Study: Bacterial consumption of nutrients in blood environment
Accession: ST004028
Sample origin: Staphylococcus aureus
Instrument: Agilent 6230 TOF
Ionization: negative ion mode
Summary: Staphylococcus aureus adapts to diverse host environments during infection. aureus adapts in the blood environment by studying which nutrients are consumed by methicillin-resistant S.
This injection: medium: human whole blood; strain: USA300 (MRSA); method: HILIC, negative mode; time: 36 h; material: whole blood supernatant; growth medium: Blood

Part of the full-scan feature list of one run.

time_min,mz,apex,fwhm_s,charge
4.63,418.088,1.5e4,8,-
4.63,189.991,1.4e4,9,-
4.63,326.064,1.4e4,6,-
4.63,236.920,1.3e4,20,-
4.63,174.074,1.2e4,7,-
4.63,383.031,9.0e3,7,-
4.63,889.590,8.9e3,7,-
4.63,242.936,8.0e3,9,-
4.63,257.042,7.5e3,28,-
4.63,321.028,7.1e3,14,-
4.63,405.011,6.5e3,6,-
4.65,240.938,1.6e4,13,-
4.65,136.883,9.4e3,4,-
4.65,190.069,8.5e3,8,-
4.65,318.103,7.6e3,9,-
4.65,341.047,7.1e3,8,-
4.66,252.012,1.6e4,5,-
4.66,307.997,1.1e4,6,-
4.66,346.072,1.0e4,12,-
4.66,344.996,9.2e3,17,-
4.66,396.119,8.6e3,6,-
4.66,411.152,6.7e3,6,-
4.68,280.101,2.2e4,19,-
4.68,88.039,1.6e4,9,-
4.68,461.215,1.6e4,24,-
4.68,306.019,1.3e4,4,-
4.68,295.047,1.3e4,12,-
4.68,343.099,1.1e4,11,-
4.68,88.004,8.5e3,97,-
4.68,805.576,6.4e3,12,-
4.68,187.009,6.3e3,4,-
4.70,292.138,3.2e4,8,-
4.70,314.100,3.0e4,5,-
4.70,368.918,2.8e4,26,-
4.70,316.091,2.3e4,5,-
4.70,146.044,2.2e4,6,-
4.70,341.117,2.1e4,4,-
4.70,278.119,1.3e4,9,-
4.70,266.079,1.2e4,6,-
4.70,1049.717,8.1e3,4,-
4.70,302.130,7.7e3,5,-
4.70,238.081,6.7e3,12,-
4.70,379.156,6.4e3,19,-
4.71,360.986,3.3e4,20,-
4.71,136.861,2.6e4,9,-
4.71,286.952,2.5e4,7,-
4.71,164.070,1.8e4,6,-
4.71,392.121,1.1e4,7,-
4.71,332.924,9.0e3,11,-
4.71,446.221,6.3e3,7,-
4.73,224.949,3.0e4,54,-
4.73,222.950,2.4e4,47,-
4.73,271.070,2.1e4,6,-
4.73,170.945,1.8e4,13,-
4.73,342.998,1.2e4,33,-
4.73,351.055,8.3e3,46,-
4.73,103.976,8.0e3,4,-
4.73,545.280,7.4e3,6,-
4.73,153.976,6.9e3,8,-
4.75,649.512,3.6e4,8,1
4.75,813.469,3.0e4,23,1
4.75,305.077,2.9e4,5,-
4.75,112.040,2.9e4,11,-
4.75,160.954,2.8e4,7,-
4.75,295.050,2.3e4,4,-
4.75,309.067,1.9e4,8,-
4.75,257.057,1.8e4,5,-
4.75,176.046,1.5e4,27,-
4.75,318.115,1.5e4,7,-
4.75,677.543,1.1e4,8,1
4.75,202.968,9.3e3,7,-
4.75,130.060,7.2e3,9,-
4.75,272.078,7.0e3,10,-
4.76,223.044,3.1e4,8,-
4.76,262.056,3.0e4,8,-
4.76,239.042,1.8e4,15,-
4.76,232.057,1.6e4,9,-
4.76,279.071,1.5e4,10,-
4.76,216.026,1.2e4,35,-
4.76,307.077,1.1e4,5,-
4.76,295.128,1.1e4,8,-
4.76,322.161,1.0e4,6,-
4.76,162.950,8.1e3,9,-
4.78,188.969,8.0e3,5,-
4.78,182.994,7.3e3,4,-
4.78,177.064,7.1e3,8,-
4.80,306.918,9.6e3,38,-
4.80,136.987,9.3e3,6,-
4.80,235.941,7.4e3,11,-
4.81,138.019,1.5e4,17,-
4.81,442.893,1.2e4,102,-
4.81,155.055,8.8e3,7,-
4.81,707.969,6.5e3,14,-
4.83,151.050,2.2e4,16,-
4.85,333.020,1.4e4,20,-
4.85,374.906,1.0e4,34,-
4.85,401.064,7.9e3,20,-
4.86,331.022,3.0e4,19,-
4.86,493.017,1.7e4,22,-
4.86,400.905,8.2e3,53,-
